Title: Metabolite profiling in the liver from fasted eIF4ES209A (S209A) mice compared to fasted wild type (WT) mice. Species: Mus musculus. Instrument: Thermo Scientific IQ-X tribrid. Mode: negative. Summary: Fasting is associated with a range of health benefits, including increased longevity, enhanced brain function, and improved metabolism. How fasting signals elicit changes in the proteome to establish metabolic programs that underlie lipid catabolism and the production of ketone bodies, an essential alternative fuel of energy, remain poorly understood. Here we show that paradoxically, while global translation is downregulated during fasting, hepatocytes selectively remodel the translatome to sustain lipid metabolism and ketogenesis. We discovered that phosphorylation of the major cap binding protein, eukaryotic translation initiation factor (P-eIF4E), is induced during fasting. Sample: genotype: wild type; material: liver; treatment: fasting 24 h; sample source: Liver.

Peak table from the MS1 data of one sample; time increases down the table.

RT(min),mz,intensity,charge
5.88,160.025,2.2e4,-
5.88,96.974,2.0e4,-
5.88,161.057,1.9e4,-
5.88,217.083,1.6e4,-
5.88,209.067,1.5e4,-
5.88,344.028,1.5e4,-
5.90,204.051,1.7e5,1
5.90,308.099,3.8e4,-
5.90,295.103,2.1e4,-
5.90,323.079,2.0e4,-
5.90,320.117,1.8e4,-
5.90,217.072,1.6e4,-
5.90,375.123,1.5e4,-
5.93,349.150,2.2e5,1
5.93,288.091,6.9e4,-
5.93,305.082,6.0e4,-
5.93,287.125,5.0e4,-
5.93,88.042,4.7e4,-
5.93,88.043,4.0e4,-
5.93,131.051,3.0e4,-
5.93,343.078,2.3e4,-
5.93,157.087,2.2e4,-
5.93,185.082,1.8e4,-
5.93,201.077,1.7e4,-
5.93,82.961,1.7e4,-
5.93,306.102,1.7e4,-
5.93,183.024,1.5e4,-
5.95,366.080,2.0e5,1
5.95,303.085,1.8e5,-
5.95,85.029,1.7e5,-
5.95,181.029,1.1e5,-
5.95,248.114,8.4e4,-
5.95,116.075,7.9e4,-
5.95,252.066,6.6e4,-
5.95,116.074,6.5e4,-
5.95,226.012,6.0e4,1
5.95,392.113,5.1e4,-
5.95,116.076,3.5e4,-
5.95,245.043,3.4e4,-
5.95,332.081,2.2e4,-
5.95,311.115,2.2e4,-
5.95,284.091,2.1e4,-
5.95,202.072,1.9e4,-
5.95,245.007,1.7e4,-
5.95,148.033,1.6e4,-
5.95,116.078,1.5e4,-
5.98,136.892,2.4e5,-
5.98,111.020,1.6e5,-
5.98,287.052,1.5e5,1
5.98,161.009,9.0e4,-
5.98,362.103,8.9e4,1
5.98,135.895,7.1e4,-
5.98,246.026,5.2e4,-
5.98,395.051,5.1e4,-
5.98,214.996,4.2e4,-
5.98,351.074,4.2e4,-
5.98,129.022,3.8e4,-
5.98,132.900,3.6e4,-
5.98,289.070,3.2e4,-
5.98,227.002,2.6e4,-
5.98,89.027,2.2e4,-
5.98,137.892,2.2e4,-
5.98,202.036,2.1e4,-
5.98,335.092,1.6e4,-
5.98,216.993,1.4e4,-
6.00,128.072,8.7e4,-
6.00,144.067,6.3e4,-
6.00,475.096,5.0e4,-
6.00,264.109,4.8e4,-
6.00,325.095,3.9e4,-
6.00,341.027,2.1e4,-
6.00,162.059,1.5e4,-
6.03,376.119,1.8e5,1
6.03,274.112,1.3e5,1
6.03,215.093,9.2e4,1
6.03,567.144,5.1e4,-
6.03,850.165,3.6e4,1
6.03,152.996,3.0e4,-
6.03,153.092,1.4e4,-
6.03,494.156,1.3e4,-
6.05,143.083,6.1e4,-
6.05,194.068,5.0e4,-
6.05,424.579,3.6e4,2
6.05,295.084,3.3e4,-
6.05,132.067,2.7e4,-
6.05,159.041,2.6e4,-
6.05,129.056,2.5e4,-
6.05,114.902,1.9e4,-
6.05,369.104,1.8e4,-
6.05,616.247,1.4e4,-
6.08,189.077,2.1e5,1
6.08,332.172,1.9e5,1
6.08,139.985,7.5e4,-
6.08,203.093,6.4e4,1
6.08,276.128,5.6e4,1
6.08,288.182,5.1e4,1
6.08,153.042,3.2e4,-
6.08,229.108,2.7e4,-
6.08,309.064,2.0e4,-
6.08,196.048,1.9e4,-
